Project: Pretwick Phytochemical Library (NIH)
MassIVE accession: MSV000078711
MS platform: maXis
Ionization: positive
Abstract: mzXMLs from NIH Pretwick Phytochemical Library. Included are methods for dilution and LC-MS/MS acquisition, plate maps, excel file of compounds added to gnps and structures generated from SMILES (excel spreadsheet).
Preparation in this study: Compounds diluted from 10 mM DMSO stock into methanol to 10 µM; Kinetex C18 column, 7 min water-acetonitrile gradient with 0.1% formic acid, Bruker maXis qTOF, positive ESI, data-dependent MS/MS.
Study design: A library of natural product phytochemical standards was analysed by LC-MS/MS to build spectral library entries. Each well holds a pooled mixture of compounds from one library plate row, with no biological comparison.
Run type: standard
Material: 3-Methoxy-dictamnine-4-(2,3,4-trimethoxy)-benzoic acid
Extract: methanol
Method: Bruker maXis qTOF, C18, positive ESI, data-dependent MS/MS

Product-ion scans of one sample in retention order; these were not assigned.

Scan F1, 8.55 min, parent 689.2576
+++ (over 30%): 205.086,216.141,217.118,244.136,251.090,308.153,465.239,466.247,576.351,577.367,628.447,629.456,685.427,686.444.

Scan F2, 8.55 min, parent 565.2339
+++ (over 30%): 563.376. ++ (10 to 30%): 109.110,142.939,158.968,226.953,243.112,244.849,256.288,290.248,370.784,380.811,545.141,562.394,562.597.

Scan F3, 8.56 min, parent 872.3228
+++ (over 30%): 213.093,259.093,277.106,305.104,323.112,324.114,362.160,362.923,588.346,701.479,755.541,812.599,815.556,870.609.

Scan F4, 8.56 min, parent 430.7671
+++ (over 30%): 118.077,140.959,149.013,158.962,226.949,296.158,309.292,311.298,312.296,324.164,358.286,415.172,428.819. ++ (10 to 30%): 148.113.

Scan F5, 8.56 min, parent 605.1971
+++ (over 30%): 133.065,161.060,179.071,207.065,225.074,433.256,545.380. ++ (10 to 30%): 189.054,197.082,226.078,434.260,493.272,546.386,602.443.

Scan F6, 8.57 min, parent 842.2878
+++ (over 30%): 254.152,282.149,300.160,318.171,346.164,347.168,498.277,558.308,559.301,610.402,670.423,722.536,782.552,783.570.

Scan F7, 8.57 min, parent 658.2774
+++ (over 30%): 225.075,546.370,601.441. ++ (10 to 30%): 133.068,179.071,207.068,322.121,377.194,432.249,434.250,547.380,549.334,602.445,656.484.

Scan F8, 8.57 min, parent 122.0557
+++ (over 30%): 106.066,107.073,108.094. ++ (10 to 30%): 101.853,107.095,108.075. + (up to 10%): 106.143.

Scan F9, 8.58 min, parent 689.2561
+++ (over 30%): 161.059,233.083,251.090,290.133,465.238,631.414,686.443. ++ (10 to 30%): 177.091,205.082,226.951,390.268,628.451,629.439,687.434.

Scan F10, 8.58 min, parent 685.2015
+++ (over 30%): 175.956,243.935,246.110,265.002,299.052,344.231,404.183,464.215,519.371,520.379,577.373,627.450,681.448,683.592.

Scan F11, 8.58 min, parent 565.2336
+++ (over 30%): 158.963,226.950,335.153,532.369,562.340,563.374. ++ (10 to 30%): 173.076,234.144,310.294,369.203,388.226,391.330,525.415,561.772.

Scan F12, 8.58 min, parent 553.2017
+++ (over 30%): 107.968,268.829,298.345,299.354,550.622,551.040,551.356,551.622. ++ (10 to 30%): 283.252,288.157,312.302,375.918,522.349,522.522.

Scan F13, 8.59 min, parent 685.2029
+++ (over 30%): 216.100,226.953,228.153,235.782,239.056,262.138,400.212,465.257,516.314,519.364,577.370,620.530,628.443,683.546.

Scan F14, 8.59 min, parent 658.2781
+++ (over 30%): 179.070,207.066,225.075. ++ (10 to 30%): 133.065,161.060,226.080,304.117,434.251,489.319,546.373,547.378,549.335,550.347,601.449.

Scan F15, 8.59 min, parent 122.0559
+++ (over 30%): 106.067,107.072,108.077,110.058. ++ (10 to 30%): 102.086,106.940.

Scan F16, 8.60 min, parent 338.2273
+++ (over 30%): 97.067,105.069,109.106,114.091,119.059,123.113,138.944,158.098,167.145,195.177,240.161,256.269,321.151,336.149.

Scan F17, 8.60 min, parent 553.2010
+++ (over 30%): 550.627,551.370,551.632. ++ (10 to 30%): 97.099,121.102,132.998,214.962,215.082,216.928,281.236,358.106,372.983,403.291,550.372.

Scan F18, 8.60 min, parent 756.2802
+++ (over 30%): 246.151,256.131,274.143,320.146,360.143,472.264,473.270,584.394,644.418,645.420,696.511,711.373,712.389,713.396.

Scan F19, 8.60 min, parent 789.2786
+++ (over 30%): 226.953,254.155,282.153,300.156,318.170,328.156,346.161,677.426,678.413,726.511,728.514,786.510,787.509,787.586.

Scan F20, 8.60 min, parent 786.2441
+++ (over 30%): 122.098,123.097,158.965,226.949,235.093,254.156,282.147,300.156,328.151,346.162,347.167,554.344,565.296,666.454.

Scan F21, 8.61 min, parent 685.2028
+++ (over 30%): 164.079,288.127,390.374,465.240,496.265,519.279,519.363,577.364,628.452,642.904,676.228,681.448,683.051,683.430.

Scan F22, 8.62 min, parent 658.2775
+++ (over 30%): 225.076. ++ (10 to 30%): 179.072,197.078,207.066,243.088,489.321,544.356,546.373,547.379,549.342,601.441. + (up to 10%): 226.074,377.195,437.212.

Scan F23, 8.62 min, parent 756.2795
+++ (over 30%): 228.139,256.129,274.145,292.157,320.148,585.380,696.512,711.382,712.384,713.367. ++ (10 to 30%): 246.153,303.139,360.141,644.410.

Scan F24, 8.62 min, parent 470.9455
+++ (over 30%): 116.053,172.114. ++ (10 to 30%): 132.991,172.135,173.119,174.109,218.075,469.279,469.388. + (up to 10%): 159.100,200.949,222.106,286.036,468.324.

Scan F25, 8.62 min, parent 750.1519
+++ (over 30%): 709.382,710.382,711.378. ++ (10 to 30%): 226.953,685.424,693.344,695.343,712.379,748.538. + (up to 10%): 441.284,487.177,576.379,666.533,688.507.

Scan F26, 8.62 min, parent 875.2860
+++ (over 30%): 217.104,259.099,277.108,305.104,323.111,815.574,872.618,873.631. ++ (10 to 30%): 213.089,214.152,226.955,287.091,362.152,873.421.

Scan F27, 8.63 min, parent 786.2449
+++ (over 30%): 122.096,123.095,346.164. ++ (10 to 30%): 107.075,207.105,226.953,282.149,300.154,301.162,347.166,505.279,674.459,677.415,726.487.

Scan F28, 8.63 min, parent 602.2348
+++ (over 30%): 225.072,281.136,490.317,545.398. ++ (10 to 30%): 129.988,179.078,225.106,226.074,243.943,321.129,378.181,488.290,600.411,600.422.

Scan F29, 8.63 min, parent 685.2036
+++ (over 30%): 226.949,269.110,384.151,391.267,407.231,438.005,441.232,519.358,552.318,577.376,589.088,646.755,659.583,683.108.

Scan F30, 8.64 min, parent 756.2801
+++ (over 30%): 256.133,274.144,320.148,472.270,584.393,585.385,696.516,697.517,711.381,712.391. ++ (10 to 30%): 246.145,302.137,317.169,360.144.

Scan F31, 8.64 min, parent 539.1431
+++ (over 30%): 441.215,497.276,498.279. ++ (10 to 30%): 231.084,240.243,422.140,433.261,499.284,515.295,537.346,537.386. + (up to 10%): 107.031,158.963,442.220.

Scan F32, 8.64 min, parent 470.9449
+++ (over 30%): 116.052,172.115. ++ (10 to 30%): 118.049,128.147,129.983,148.021,173.116,269.038,270.015,295.100,324.322,469.303,469.337,469.384.

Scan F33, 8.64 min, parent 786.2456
+++ (over 30%): 122.097. ++ (10 to 30%): 123.099,346.168,565.309,726.493,727.488. + (up to 10%): 107.076,158.960,279.080,300.158,495.269,554.341,614.368,729.509.

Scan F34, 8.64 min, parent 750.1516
+++ (over 30%): 709.375,710.380,711.374. ++ (10 to 30%): 158.965,685.432,693.348,695.348,712.381. + (up to 10%): 233.085,495.260,631.412,688.506,747.512,748.522.

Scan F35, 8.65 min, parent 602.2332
+++ (over 30%): 99.044,107.966,126.076,158.965,179.069,207.061,226.945,265.964,281.139,289.943,378.191,490.308,493.311,545.368.

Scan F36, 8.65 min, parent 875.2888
+++ (over 30%): 217.105,323.114,471.102,813.558,872.617,873.092,873.619. ++ (10 to 30%): 158.963,187.109,287.089,700.488,814.573,815.557,873.413.

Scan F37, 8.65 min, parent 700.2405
+++ (over 30%): 158.963,177.087,208.119,219.067,226.951,228.136,256.131,320.145,416.209,528.329,529.329,640.456,641.460. ++ (10 to 30%): 146.841.

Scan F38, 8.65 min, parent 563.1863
+++ (over 30%): 226.952,449.290,561.400. ++ (10 to 30%): 143.022,158.964,281.284,282.281,295.080,337.083,357.130,364.164,531.390,544.314,560.505.

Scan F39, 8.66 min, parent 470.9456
+++ (over 30%): 116.053,172.113. ++ (10 to 30%): 128.147,173.121,174.123,184.887,184.973,243.119,286.050,289.158,293.864,456.490,469.356. + (up to 10%): 118.998.

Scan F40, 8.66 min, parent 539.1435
+++ (over 30%): 441.215,497.273. ++ (10 to 30%): 127.034,282.281,299.074,341.015,431.742,479.236,483.739,498.278,519.414,531.463,537.248,537.342.

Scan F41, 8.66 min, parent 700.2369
+++ (over 30%): 228.136,229.127,246.148,274.141,284.127,302.142,311.293,312.289,320.150,416.204,528.328,588.358,640.454,641.450.

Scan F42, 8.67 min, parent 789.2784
+++ (over 30%): 122.097,123.099,124.090,130.160,442.222,617.397,727.511,786.519,787.524. ++ (10 to 30%): 158.964,226.955,279.087,685.421,756.536.

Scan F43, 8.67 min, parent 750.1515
+++ (over 30%): 709.377,710.384,711.379. ++ (10 to 30%): 333.056,685.432,693.346,694.349,695.340,712.387. + (up to 10%): 219.093,228.085,321.257,448.156,748.524.

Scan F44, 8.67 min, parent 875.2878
+++ (over 30%): 217.104,872.617. ++ (10 to 30%): 210.128,215.125,259.096,260.101,277.106,305.102,323.113,651.400,873.626. + (up to 10%): 362.160,761.511,873.403.

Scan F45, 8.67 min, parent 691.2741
+++ (over 30%): 687.444,688.440,689.501. ++ (10 to 30%): 216.919,381.312,454.833,465.232,467.251,468.257,495.276,577.366,579.380,581.394,687.816.

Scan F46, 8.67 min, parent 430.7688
+++ (over 30%): 121.030,158.962,179.033,199.094,216.070,226.949,295.097,311.293,313.305,338.345,361.332,411.304,427.464,428.213.

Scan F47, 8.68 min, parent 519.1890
+++ (over 30%): 407.235,517.360. ++ (10 to 30%): 123.114,147.070,199.085,203.905,226.957,247.099,250.997,251.063,270.318,295.119,386.177,408.241.

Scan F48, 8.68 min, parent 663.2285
+++ (over 30%): 383.137,439.202,495.264,496.268,551.327,552.327,661.466. ++ (10 to 30%): 327.078,384.143,440.203,495.348,497.282,607.397. + (up to 10%): 601.439.

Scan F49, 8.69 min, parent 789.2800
+++ (over 30%): 122.097,123.098,130.159,439.195. ++ (10 to 30%): 226.954,235.094,566.277,663.415,675.491,685.435,728.533,730.542,757.525,786.505.

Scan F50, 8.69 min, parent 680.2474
+++ (over 30%): 383.137,439.202,495.263,551.326,607.386,608.392. ++ (10 to 30%): 327.077,440.203,496.274,519.347,552.325,609.409,663.440,676.453.

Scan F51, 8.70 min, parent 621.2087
+++ (over 30%): 121.019,123.116,147.080,216.915,219.143,252.915,311.335,340.353,445.281,526.244,551.315,575.137,585.382,619.425.

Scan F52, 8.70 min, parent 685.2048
+++ (over 30%): 552.327,608.395.

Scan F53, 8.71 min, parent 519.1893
+++ (over 30%): 256.909,375.727,407.236,408.243,516.342,517.367. ++ (10 to 30%): 148.076,295.115,301.127,320.675,409.247,463.288,502.302,516.401.

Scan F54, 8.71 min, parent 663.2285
+++ (over 30%): 383.137,439.201,495.261,551.326. ++ (10 to 30%): 251.046,327.079,328.082,384.139,440.206,496.261,552.327,607.395,608.380,661.462.

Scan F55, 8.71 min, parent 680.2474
+++ (over 30%): 383.139,439.199,440.207,495.264,496.266,551.327,552.331,607.384. ++ (10 to 30%): 251.041,327.071,384.139,497.277,608.387,663.445.

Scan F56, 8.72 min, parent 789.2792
+++ (over 30%): 122.096,123.093,130.159. ++ (10 to 30%): 107.072,233.080,235.099,251.095,279.088,617.387,677.391,677.430,685.432,786.568,787.581.

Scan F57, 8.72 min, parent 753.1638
+++ (over 30%): 320.147,472.258,584.393,685.435,686.433,709.377,710.371,711.378. ++ (10 to 30%): 292.147,302.143,644.399,693.343,694.363,696.519.

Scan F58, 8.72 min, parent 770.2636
+++ (over 30%): 108.081,109.077,685.438,705.456. ++ (10 to 30%): 158.963,214.982,226.951,299.082,332.183,391.269,531.430,551.304,686.416,768.635.

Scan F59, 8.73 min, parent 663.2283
+++ (over 30%): 327.078,383.141,439.201,440.205,495.264,496.270,551.328,607.389. ++ (10 to 30%): 251.048,384.141,552.327,661.474. + (up to 10%): 311.295,497.273.

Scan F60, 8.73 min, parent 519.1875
+++ (over 30%): 128.955,202.892,251.190,266.020,288.119,295.111,333.170,385.157,407.239,408.246,448.299,516.390,517.368,517.419.

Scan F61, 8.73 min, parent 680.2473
+++ (over 30%): 383.139,439.199,495.262,496.265,551.328,552.330,607.395. ++ (10 to 30%): 327.080,384.144,608.393,663.451,664.456,677.402,677.447.

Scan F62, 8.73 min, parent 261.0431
+++ (over 30%): 147.104,174.112,190.882,217.097,233.073,245.111,248.137,258.130. + (up to 10%): 142.177.

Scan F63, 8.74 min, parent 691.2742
+++ (over 30%): 579.378,687.439,688.435,689.444. ++ (10 to 30%): 218.912,243.932,246.140,409.254,451.376,467.258,505.019,578.360,580.392,689.504.

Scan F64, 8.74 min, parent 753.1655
+++ (over 30%): 685.430,686.438. ++ (10 to 30%): 226.947,256.135,292.148,320.155,696.348,696.518,697.522,709.363,709.382,710.380,711.374,712.372.

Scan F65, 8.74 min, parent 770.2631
+++ (over 30%): 108.082. ++ (10 to 30%): 158.963,226.947,297.090,322.818,391.278,685.433. + (up to 10%): 146.068,210.119,227.961,242.918,321.203,407.241,686.599.

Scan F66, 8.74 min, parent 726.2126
+++ (over 30%): 685.434,686.438. ++ (10 to 30%): 687.440.

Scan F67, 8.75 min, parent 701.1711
+++ (over 30%): 158.963,171.121,175.929,210.986,221.978,226.955,269.960,397.179,467.803,472.269,527.406,588.355,664.453,665.454.

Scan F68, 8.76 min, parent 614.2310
+++ (over 30%): 390.175,391.205,501.537,502.307,503.323,611.424,612.422. ++ (10 to 30%): 227.193,283.267,371.159,448.329,473.186,576.902,587.264.

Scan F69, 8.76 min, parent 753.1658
+++ (over 30%): 685.429,686.444,696.518,709.385. ++ (10 to 30%): 228.139,256.134,274.147,320.149,584.392,687.439,693.357,710.382,711.377,712.380.

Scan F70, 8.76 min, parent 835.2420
+++ (over 30%): 173.078. ++ (10 to 30%): 172.111,175.121,685.424,832.610. + (up to 10%): 170.094,171.106,174.080,176.117,176.144,222.055,226.952,700.566,748.556.

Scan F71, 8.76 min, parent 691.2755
+++ (over 30%): 687.437,688.439,689.492. ++ (10 to 30%): 114.106,271.155,281.012,282.275,465.247,477.291,579.385,653.067,682.765,686.449,688.221.

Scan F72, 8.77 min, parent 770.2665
+++ (over 30%): 108.083,109.084,226.950. ++ (10 to 30%): 129.988,158.960,207.098,261.071,335.215,362.923,362.943,391.280,607.392,685.433,768.627.

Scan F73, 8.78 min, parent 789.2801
+++ (over 30%): 122.096,123.096,130.157,187.074,207.102,235.098,251.093,261.078,279.086,297.097,505.274,617.409,730.525,787.580.

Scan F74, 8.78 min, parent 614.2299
+++ (over 30%): 116.052,134.995,255.245,283.262,285.014,390.186,391.189,502.309,503.315,577.854,611.438,611.490,611.912,612.425.

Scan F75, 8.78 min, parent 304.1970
+++ (over 30%): 212.239,213.244,244.128,290.201. ++ (10 to 30%): 210.105,210.218,274.152,302.224. + (up to 10%): 239.945.

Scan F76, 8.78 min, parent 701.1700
+++ (over 30%): 158.965,176.069,210.120,226.950,247.132,251.077,259.908,301.177,312.306,314.314,433.282,456.559,460.317,591.395.

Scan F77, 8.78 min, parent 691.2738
+++ (over 30%): 687.440,688.445,689.498. ++ (10 to 30%): 197.973,265.949,341.019,379.903,465.242,467.253,495.285,577.375,579.384,686.433,687.523.

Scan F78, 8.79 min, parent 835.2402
+++ (over 30%): 173.079. ++ (10 to 30%): 172.117,174.083,176.138,226.956. + (up to 10%): 138.004,145.934,153.904,158.964,175.125,686.432,701.405,831.478,833.567.

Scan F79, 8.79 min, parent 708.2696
+++ (over 30%): 129.988,135.007,216.925,371.171,440.198,495.268,551.327,607.376,663.459,687.477,705.508,706.512. ++ (10 to 30%): 265.961,339.155.

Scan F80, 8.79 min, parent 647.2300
+++ (over 30%): 139.009,143.067,158.968,177.092,216.152,226.952,306.976,371.156,391.295,425.223,428.123,535.317,536.329,645.479.

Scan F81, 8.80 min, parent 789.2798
+++ (over 30%): 122.097,207.102,217.086,235.096,243.069,279.084,297.099,505.276,617.399,674.458,677.412,729.527,730.527,786.585.

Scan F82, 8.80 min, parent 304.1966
+++ (over 30%): 176.145,202.827,212.239,213.240,274.129,276.172. ++ (10 to 30%): 212.942,214.886,241.189.

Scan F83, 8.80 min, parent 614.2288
+++ (over 30%): 158.965,186.949,193.875,215.964,226.952,283.272,301.204,343.261,502.304,502.350,583.888,603.968,612.342,612.386.

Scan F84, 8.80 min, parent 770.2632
+++ (over 30%): 108.083,335.221,391.278. ++ (10 to 30%): 95.047,109.079,130.874,158.963,171.032,197.016,226.957,227.198,416.073,728.469,767.527.

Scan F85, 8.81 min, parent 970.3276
+++ (over 30%): 226.950,243.946,280.176,298.176,304.305,305.098,309.132,329.251,400.173,400.889,418.186,419.183,685.434,910.625.

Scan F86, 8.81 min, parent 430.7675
+++ (over 30%): 158.961,167.099,198.999,214.079,305.106,309.282,311.294,330.661,428.288. ++ (10 to 30%): 226.946,312.307,347.252,396.723,429.026.

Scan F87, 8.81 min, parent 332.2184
+++ (over 30%): 95.060,115.056,119.088,122.088,204.088,215.065,240.263,241.271,242.278,259.132,274.083,302.088,304.089,318.073.

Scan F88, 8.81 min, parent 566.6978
+++ (over 30%): 158.965,226.953,563.373,564.378. ++ (10 to 30%): 98.874,173.032,282.281,283.282,398.172,399.125,475.289,501.399,519.529,547.193.

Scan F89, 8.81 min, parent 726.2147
+++ (over 30%): 685.435,686.438. ++ (10 to 30%): 687.443.

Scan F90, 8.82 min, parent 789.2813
+++ (over 30%): 122.097,187.077,207.100,217.087,235.095,251.091,279.086,297.095,505.273,617.405,729.528,730.529,787.581. ++ (10 to 30%): 130.161.

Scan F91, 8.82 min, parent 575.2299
+++ (over 30%): 463.305,464.305,573.389,573.423. ++ (10 to 30%): 156.137,216.919,298.348,334.155,351.175,357.146,371.151,465.312,507.303,510.346.
